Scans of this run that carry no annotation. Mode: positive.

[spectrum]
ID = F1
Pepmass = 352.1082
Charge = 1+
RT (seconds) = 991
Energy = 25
102.1283 -- 999

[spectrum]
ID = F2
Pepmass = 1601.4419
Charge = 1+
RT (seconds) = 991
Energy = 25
82.0624 -- 335
86.1060 -- 340
97.4831 -- 570
101.0659 -- 381
134.0701 -- 384
205.3002 -- 359
334.5907 -- 330
579.3029 -- 999
1044.1953 -- 391
1301.5319 -- 411

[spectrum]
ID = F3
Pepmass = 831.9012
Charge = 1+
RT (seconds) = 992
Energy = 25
310.3106 -- 277
522.5980 -- 225
548.6132 -- 6
831.9011 -- 999

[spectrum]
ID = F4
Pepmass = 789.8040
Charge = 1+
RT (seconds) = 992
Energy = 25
86.9218 -- 15
123.0920 -- 117
127.9974 -- 18
167.0070 -- 16
184.0738 -- 42
207.1603 -- 79
208.1459 -- 49
225.1713 -- 42
268.2131 -- 39
513.4243 -- 19
522.5979 -- 23
548.6152 -- 52
565.6385 -- 94
715.7209 -- 65
789.8030 -- 999

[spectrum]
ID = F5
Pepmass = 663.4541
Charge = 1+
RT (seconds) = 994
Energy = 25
383.1375 -- 31
439.2034 -- 251
495.2663 -- 999
551.3287 -- 637
580.0396 -- 23
607.3914 -- 379
611.4808 -- 21
663.4495 -- 83

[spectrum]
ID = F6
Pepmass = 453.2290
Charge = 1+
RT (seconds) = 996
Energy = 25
80.0360 -- 27
89.0598 -- 32
102.1283 -- 999
214.8940 -- 28
230.1354 -- 27
233.0138 -- 31
395.8217 -- 31
397.1321 -- 32
417.0073 -- 32

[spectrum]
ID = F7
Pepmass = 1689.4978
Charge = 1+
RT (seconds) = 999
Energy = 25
97.4828 -- 245
101.5506 -- 88
104.9204 -- 84
377.2579 -- 98
426.9795 -- 104
434.7500 -- 99
577.5137 -- 153
639.4634 -- 106
829.7137 -- 212
830.7235 -- 236
855.7434 -- 999
856.7458 -- 813
881.7573 -- 743
882.7592 -- 711
1333.0358 -- 102

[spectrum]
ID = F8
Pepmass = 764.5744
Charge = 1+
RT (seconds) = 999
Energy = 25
97.4802 -- 29
102.1283 -- 999

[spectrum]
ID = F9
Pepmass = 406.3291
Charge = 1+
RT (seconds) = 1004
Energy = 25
95.0262 -- 106
142.8623 -- 82
165.9426 -- 82
360.3233 -- 863
406.3284 -- 999

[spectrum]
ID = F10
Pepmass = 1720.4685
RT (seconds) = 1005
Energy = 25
91.0580 -- 275
97.4800 -- 73
149.0450 -- 161
167.0556 -- 455
221.0845 -- 253
225.0431 -- 602
239.0950 -- 999
281.0518 -- 100
285.0100 -- 229
295.1042 -- 114
299.0619 -- 953
313.1133 -- 64
344.9757 -- 85
355.0699 -- 693
359.0283 -- 537
415.0379 -- 139
429.0892 -- 296
503.1061 -- 70

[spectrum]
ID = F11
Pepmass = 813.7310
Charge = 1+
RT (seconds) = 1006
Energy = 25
85.1019 -- 16
128.1336 -- 10
155.9197 -- 10
184.0744 -- 16
226.8953 -- 10
229.8432 -- 13
559.5102 -- 13
813.7310 -- 999

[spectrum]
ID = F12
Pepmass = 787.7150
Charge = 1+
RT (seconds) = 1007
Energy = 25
133.9474 -- 30
184.0738 -- 126
248.2572 -- 27
440.7540 -- 31
555.2850 -- 39
704.2806 -- 35
721.3319 -- 36
787.7131 -- 999

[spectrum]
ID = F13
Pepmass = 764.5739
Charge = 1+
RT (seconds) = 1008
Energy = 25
102.1283 -- 999

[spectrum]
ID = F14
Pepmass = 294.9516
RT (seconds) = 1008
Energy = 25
78.2898 -- 80
78.7962 -- 70
84.2313 -- 65
97.4808 -- 437
277.2180 -- 111
294.9521 -- 999

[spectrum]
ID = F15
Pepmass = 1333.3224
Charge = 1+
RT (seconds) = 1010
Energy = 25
81.0705 -- 31
95.0861 -- 36
109.1016 -- 33
135.1169 -- 75
147.1170 -- 98
149.1328 -- 38
161.1327 -- 99
175.1487 -- 53
189.1638 -- 37
203.1798 -- 36
215.1792 -- 29
233.2264 -- 37
243.2111 -- 49
259.2428 -- 29
369.3518 -- 999
370.3552 -- 41
674.5925 -- 51
681.6408 -- 41

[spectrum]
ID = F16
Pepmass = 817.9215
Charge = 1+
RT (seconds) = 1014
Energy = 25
90.8806 -- 56
296.3314 -- 211
522.5981 -- 306
548.6133 -- 831
817.9214 -- 999

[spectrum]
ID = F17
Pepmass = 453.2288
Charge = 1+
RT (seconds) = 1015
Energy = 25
102.1283 -- 999
229.9926 -- 23

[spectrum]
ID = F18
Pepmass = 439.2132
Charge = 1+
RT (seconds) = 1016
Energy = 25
88.1127 -- 425
102.1283 -- 999
133.0865 -- 36
156.8167 -- 32

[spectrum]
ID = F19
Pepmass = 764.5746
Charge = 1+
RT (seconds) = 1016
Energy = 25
102.1283 -- 999

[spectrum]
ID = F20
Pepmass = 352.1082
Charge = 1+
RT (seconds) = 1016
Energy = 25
102.1283 -- 999

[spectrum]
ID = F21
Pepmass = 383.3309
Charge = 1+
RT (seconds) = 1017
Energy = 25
81.0705 -- 95
95.0861 -- 39
133.1018 -- 30
230.0859 -- 25
383.3306 -- 999

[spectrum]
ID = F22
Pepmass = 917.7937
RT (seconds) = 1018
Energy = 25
101.9769 -- 53
363.4210 -- 30
398.3419 -- 36
507.4508 -- 42
689.9449 -- 40
917.7921 -- 999

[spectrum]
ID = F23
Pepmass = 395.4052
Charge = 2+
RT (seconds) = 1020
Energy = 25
78.7495 -- 48
82.7717 -- 49
97.4805 -- 56
113.7699 -- 48
155.6434 -- 50
198.9353 -- 54
225.9027 -- 53
335.3881 -- 54
337.8491 -- 56
360.3766 -- 64
386.8914 -- 899
387.3925 -- 334
395.4058 -- 999
404.6430 -- 57
640.4076 -- 53

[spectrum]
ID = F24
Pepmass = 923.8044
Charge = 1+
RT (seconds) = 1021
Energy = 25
86.9217 -- 22
92.9924 -- 24
97.1017 -- 35
139.9346 -- 20
230.2699 -- 35
262.7858 -- 24
265.2510 -- 22
350.8523 -- 24
500.2010 -- 29
639.5392 -- 30
923.8033 -- 999

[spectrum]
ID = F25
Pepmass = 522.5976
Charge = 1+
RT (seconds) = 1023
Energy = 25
105.9455 -- 17
184.0739 -- 42
250.0332 -- 16
356.6771 -- 19
522.5979 -- 999

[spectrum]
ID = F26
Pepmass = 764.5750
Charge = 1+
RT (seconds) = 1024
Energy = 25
102.1283 -- 999

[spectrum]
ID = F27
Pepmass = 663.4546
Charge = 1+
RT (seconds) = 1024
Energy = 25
383.1377 -- 21
439.2038 -- 210
495.2664 -- 999
551.3285 -- 690
607.3912 -- 325
663.4545 -- 95

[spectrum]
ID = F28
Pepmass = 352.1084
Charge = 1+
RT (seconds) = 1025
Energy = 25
102.1283 -- 999

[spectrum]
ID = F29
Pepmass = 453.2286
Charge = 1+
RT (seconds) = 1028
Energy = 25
102.1283 -- 999

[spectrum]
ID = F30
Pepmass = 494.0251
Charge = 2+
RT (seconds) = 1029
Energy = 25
97.4812 -- 91
141.1028 -- 168
184.1445 -- 92
282.3154 -- 999
310.3474 -- 111
327.3733 -- 290
353.3721 -- 277
472.5044 -- 978
473.0063 -- 315
485.5130 -- 106
494.0246 -- 146
497.6929 -- 66
543.4069 -- 65
565.6378 -- 171
660.6714 -- 224
662.6920 -- 116
705.7342 -- 599
706.7324 -- 100

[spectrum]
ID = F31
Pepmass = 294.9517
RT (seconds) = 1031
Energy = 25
95.0865 -- 134
229.2901 -- 142
294.9522 -- 999

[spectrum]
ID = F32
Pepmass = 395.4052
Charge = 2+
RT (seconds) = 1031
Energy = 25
96.3629 -- 43
97.4819 -- 79
124.5176 -- 50
132.2569 -- 51
244.6866 -- 46
337.8504 -- 92
360.3773 -- 68
386.8924 -- 999
387.3935 -- 292
395.4056 -- 994
579.1203 -- 74
579.2140 -- 126
749.2021 -- 56

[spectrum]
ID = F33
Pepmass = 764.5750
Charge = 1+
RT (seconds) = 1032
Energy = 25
102.1283 -- 999

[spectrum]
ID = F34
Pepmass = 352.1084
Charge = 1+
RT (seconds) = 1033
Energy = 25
97.4807 -- 57
102.1283 -- 999

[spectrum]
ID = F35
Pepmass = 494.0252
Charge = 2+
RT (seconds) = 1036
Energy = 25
97.4790 -- 113
97.4858 -- 104
141.1024 -- 112
184.1450 -- 118
282.3156 -- 999
327.3735 -- 262
353.3703 -- 282
456.9812 -- 89
472.5045 -- 884
473.0064 -- 255
485.5082 -- 124
494.0218 -- 145
548.6145 -- 96
565.6409 -- 166
660.6771 -- 235
687.7236 -- 90
705.7350 -- 544
706.7366 -- 157

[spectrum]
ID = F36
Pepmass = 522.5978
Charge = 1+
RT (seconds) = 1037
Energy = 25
109.1021 -- 19
184.0741 -- 35
188.8851 -- 17
325.0438 -- 19
353.3216 -- 17
414.7502 -- 17
522.5979 -- 999

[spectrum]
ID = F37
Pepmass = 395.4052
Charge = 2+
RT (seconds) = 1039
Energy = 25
97.4793 -- 216
97.4861 -- 119
137.2672 -- 58
245.3732 -- 66
247.4512 -- 58
317.0213 -- 57
327.3058 -- 57
337.8485 -- 128
351.8642 -- 68
370.1578 -- 67
386.8438 -- 74
386.8921 -- 999
387.3932 -- 232
395.4049 -- 912
452.3105 -- 62
530.3137 -- 58
532.0146 -- 64
637.1006 -- 61

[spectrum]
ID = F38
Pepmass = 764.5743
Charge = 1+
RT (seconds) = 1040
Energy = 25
102.1283 -- 999

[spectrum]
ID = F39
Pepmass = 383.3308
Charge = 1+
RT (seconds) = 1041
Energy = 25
81.0705 -- 73
89.0530 -- 26
108.1179 -- 27
383.3306 -- 999

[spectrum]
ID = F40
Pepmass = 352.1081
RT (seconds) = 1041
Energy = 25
78.0274 -- 23
102.1283 -- 999
142.0723 -- 24
230.0561 -- 31
261.9426 -- 30
303.9991 -- 25

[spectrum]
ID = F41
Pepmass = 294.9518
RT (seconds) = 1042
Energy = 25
107.9137 -- 168
136.0227 -- 166
243.0946 -- 174
277.2168 -- 335
294.9524 -- 999

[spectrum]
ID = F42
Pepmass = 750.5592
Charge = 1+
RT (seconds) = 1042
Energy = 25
88.1127 -- 999
212.9190 -- 37
237.9225 -- 34
273.0386 -- 32
277.0053 -- 33
579.3340 -- 82
579.4227 -- 95
692.1827 -- 38

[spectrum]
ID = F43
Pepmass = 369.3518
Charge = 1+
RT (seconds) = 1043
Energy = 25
83.0860 -- 97
89.0155 -- 93
95.0860 -- 298
121.1012 -- 108
135.1169 -- 150
147.1169 -- 93
149.1328 -- 146
161.1328 -- 205
248.1648 -- 96
369.3510 -- 999

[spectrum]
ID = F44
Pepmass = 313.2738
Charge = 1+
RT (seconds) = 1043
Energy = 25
80.9486 -- 314
83.0861 -- 272
95.0861 -- 526
109.1017 -- 370
246.0998 -- 273
271.2271 -- 778
313.2732 -- 999

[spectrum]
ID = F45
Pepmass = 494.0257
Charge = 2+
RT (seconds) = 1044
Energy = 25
141.1025 -- 177
184.1443 -- 88
282.3156 -- 999
327.3748 -- 223
331.8525 -- 108
353.3710 -- 229
456.9828 -- 156
472.5045 -- 846
473.0071 -- 338
485.5117 -- 105
494.0240 -- 189
565.6405 -- 198
660.6806 -- 250
661.6797 -- 76
662.6920 -- 74
687.7191 -- 100
705.7339 -- 534
706.7352 -- 97

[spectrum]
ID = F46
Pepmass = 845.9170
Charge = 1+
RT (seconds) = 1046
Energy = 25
93.9847 -- 23
93.9911 -- 52
324.3263 -- 797
548.6149 -- 23
845.9161 -- 999

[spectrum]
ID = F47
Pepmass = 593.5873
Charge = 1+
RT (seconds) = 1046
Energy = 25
81.0704 -- 25
83.0862 -- 52
85.1019 -- 999
95.0862 -- 68
97.1018 -- 46
99.1174 -- 129
109.1015 -- 44
111.1174 -- 22
113.1329 -- 64
127.1483 -- 41
141.1636 -- 30
155.1799 -- 36
593.5853 -- 500

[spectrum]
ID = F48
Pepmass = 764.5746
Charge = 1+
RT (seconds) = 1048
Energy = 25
102.1283 -- 999

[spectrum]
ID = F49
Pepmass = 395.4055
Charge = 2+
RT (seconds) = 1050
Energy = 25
97.4802 -- 105
112.1588 -- 75
134.8707 -- 65
187.0533 -- 71
245.7110 -- 59
293.5997 -- 63
337.8504 -- 79
351.8664 -- 82
386.8921 -- 870
387.3940 -- 203
395.4058 -- 999
522.1880 -- 62
579.3984 -- 256

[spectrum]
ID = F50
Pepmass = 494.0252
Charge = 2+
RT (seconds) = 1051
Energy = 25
97.4781 -- 156
97.4849 -- 269
141.1021 -- 158
184.1454 -- 167
282.3158 -- 999
283.3190 -- 120
310.3462 -- 133
327.3741 -- 321
353.3709 -- 245
456.9845 -- 140
472.5051 -- 828
473.0063 -- 322
485.5140 -- 119
494.0225 -- 273
565.6381 -- 228
660.6750 -- 298
705.7332 -- 713
706.7350 -- 133

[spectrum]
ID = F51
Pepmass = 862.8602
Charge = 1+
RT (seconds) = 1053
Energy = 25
95.8738 -- 60
136.9303 -- 20
138.0285 -- 20
180.8515 -- 23
283.2636 -- 156
311.2946 -- 369
552.0040 -- 20
578.5876 -- 166
606.6217 -- 69
657.3190 -- 25
767.4641 -- 24
862.8596 -- 999

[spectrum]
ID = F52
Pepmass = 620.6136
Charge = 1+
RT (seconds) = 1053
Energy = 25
94.0965 -- 10
102.9210 -- 9
230.1028 -- 13
232.2317 -- 8
620.6136 -- 999

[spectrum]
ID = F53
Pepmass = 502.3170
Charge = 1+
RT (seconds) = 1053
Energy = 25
80.0585 -- 90
88.1127 -- 999
97.4819 -- 509
98.2194 -- 106
115.4754 -- 119
190.6689 -- 120
439.4651 -- 105
467.6157 -- 125

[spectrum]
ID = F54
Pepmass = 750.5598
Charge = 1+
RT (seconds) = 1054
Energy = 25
80.9064 -- 30
88.1127 -- 999
179.8440 -- 30
384.2473 -- 33
424.5045 -- 29
579.3962 -- 106

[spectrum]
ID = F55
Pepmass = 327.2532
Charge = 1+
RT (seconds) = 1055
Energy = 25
80.9486 -- 380
81.0708 -- 395
83.0862 -- 276
89.0602 -- 348
95.0861 -- 214
97.1018 -- 354
109.1017 -- 410
111.0809 -- 178
127.1120 -- 815
133.0859 -- 233
217.1937 -- 245
225.2228 -- 191
327.2525 -- 999

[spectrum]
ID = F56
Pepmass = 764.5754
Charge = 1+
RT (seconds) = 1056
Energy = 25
102.1283 -- 999

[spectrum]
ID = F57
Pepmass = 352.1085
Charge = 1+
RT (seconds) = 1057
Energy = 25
102.1283 -- 999

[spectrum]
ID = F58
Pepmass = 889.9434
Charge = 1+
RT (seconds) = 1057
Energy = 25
98.8758 -- 15
98.8830 -- 56
340.3212 -- 198
368.3525 -- 305
548.6144 -- 16
889.9424 -- 999

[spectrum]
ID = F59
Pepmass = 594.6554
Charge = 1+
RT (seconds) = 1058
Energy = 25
85.1019 -- 378
268.2979 -- 557
282.3162 -- 337
296.3312 -- 800
300.0227 -- 300
478.5269 -- 286
506.5637 -- 305
520.5801 -- 351
579.4039 -- 999
594.6494 -- 579

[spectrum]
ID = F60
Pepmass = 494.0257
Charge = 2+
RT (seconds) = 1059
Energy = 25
97.4803 -- 373
97.4869 -- 142
141.1027 -- 161
184.1449 -- 80
282.3165 -- 999
327.3734 -- 246
331.8475 -- 147
353.3708 -- 165
472.5041 -- 945
473.0060 -- 318
485.5124 -- 219
494.0269 -- 176
565.6345 -- 175
660.6744 -- 222
662.6885 -- 109
687.7213 -- 115
705.7361 -- 546
706.7314 -- 168

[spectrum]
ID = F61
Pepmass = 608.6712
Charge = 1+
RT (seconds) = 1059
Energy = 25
75.1000 -- 51
109.0851 -- 42
135.0060 -- 50
268.3014 -- 83
282.3154 -- 999
440.2046 -- 96
496.2673 -- 297
520.5848 -- 310
552.3329 -- 117
608.6673 -- 333

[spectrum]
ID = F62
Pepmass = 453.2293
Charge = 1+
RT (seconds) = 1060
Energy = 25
102.1283 -- 999

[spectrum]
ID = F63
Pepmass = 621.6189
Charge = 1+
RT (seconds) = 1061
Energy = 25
85.1019 -- 999
126.1219 -- 293
265.9985 -- 324
621.6177 -- 753

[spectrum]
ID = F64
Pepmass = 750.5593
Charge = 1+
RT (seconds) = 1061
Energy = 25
88.1128 -- 999
273.1377 -- 30
290.0417 -- 29
471.4941 -- 38
579.3123 -- 32

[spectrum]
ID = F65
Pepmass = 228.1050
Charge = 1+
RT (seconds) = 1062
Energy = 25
82.9449 -- 16
83.0862 -- 17
95.0859 -- 46
106.0654 -- 20
109.1015 -- 37
135.1161 -- 15
175.1485 -- 25
186.0585 -- 54
228.1051 -- 999

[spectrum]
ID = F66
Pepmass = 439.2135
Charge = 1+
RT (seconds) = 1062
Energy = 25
88.1128 -- 398
102.1283 -- 999
193.0879 -- 29
239.1488 -- 33

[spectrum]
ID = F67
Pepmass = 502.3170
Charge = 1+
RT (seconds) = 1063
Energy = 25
75.9455 -- 95
88.1127 -- 999
117.9622 -- 89
253.2852 -- 96

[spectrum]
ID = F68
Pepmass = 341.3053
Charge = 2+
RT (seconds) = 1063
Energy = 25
78.5323 -- 498
80.5358 -- 563
80.7271 -- 465
95.0861 -- 973
97.4834 -- 515
131.5551 -- 492
134.5143 -- 547
134.5251 -- 561
141.0916 -- 537
271.0256 -- 507
299.2564 -- 940
334.5591 -- 528
341.3040 -- 984
579.3461 -- 782
579.4344 -- 999

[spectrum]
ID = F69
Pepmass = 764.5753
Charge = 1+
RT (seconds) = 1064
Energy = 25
102.1283 -- 999

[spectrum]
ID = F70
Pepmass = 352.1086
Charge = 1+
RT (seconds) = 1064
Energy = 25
97.4805 -- 74
102.1283 -- 999

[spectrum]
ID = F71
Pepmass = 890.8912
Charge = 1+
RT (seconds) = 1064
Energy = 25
98.9823 -- 33
98.9882 -- 60
311.2943 -- 596
311.3304 -- 24
432.2517 -- 21
606.6199 -- 296
624.6324 -- 29
890.8900 -- 999

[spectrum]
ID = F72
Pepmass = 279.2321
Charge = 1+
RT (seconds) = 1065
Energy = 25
79.0550 -- 144
80.9485 -- 415
81.0705 -- 384
85.1018 -- 113
93.0704 -- 128
95.0860 -- 265
97.0651 -- 149
107.0856 -- 131
109.1015 -- 218
119.0860 -- 131
121.1016 -- 174
123.1167 -- 174
135.1173 -- 142
147.1167 -- 166
149.0231 -- 290
243.2101 -- 239
261.2214 -- 167
279.2315 -- 999

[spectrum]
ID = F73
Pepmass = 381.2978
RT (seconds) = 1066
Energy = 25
95.0867 -- 318
184.9969 -- 251
257.2233 -- 235
273.2619 -- 231
381.3002 -- 999

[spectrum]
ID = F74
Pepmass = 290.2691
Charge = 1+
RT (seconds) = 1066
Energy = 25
84.9277 -- 34
88.0895 -- 33
119.1362 -- 32
122.0811 -- 50
141.8836 -- 36
227.2818 -- 34
242.2473 -- 151
248.1245 -- 30
290.2680 -- 999

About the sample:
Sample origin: Homo sapiens
Acquired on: Thermo Q Exactive Orbitrap
Sample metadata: a blank or control run
Medium: DMEM with 10% fetal bovine serum
Extract: methanol-chloroform lipid extraction
Genotype: control shRNA (shNC)
Strain: RCC4
Material: renal cancer cells
Method: positive ion mode
Study: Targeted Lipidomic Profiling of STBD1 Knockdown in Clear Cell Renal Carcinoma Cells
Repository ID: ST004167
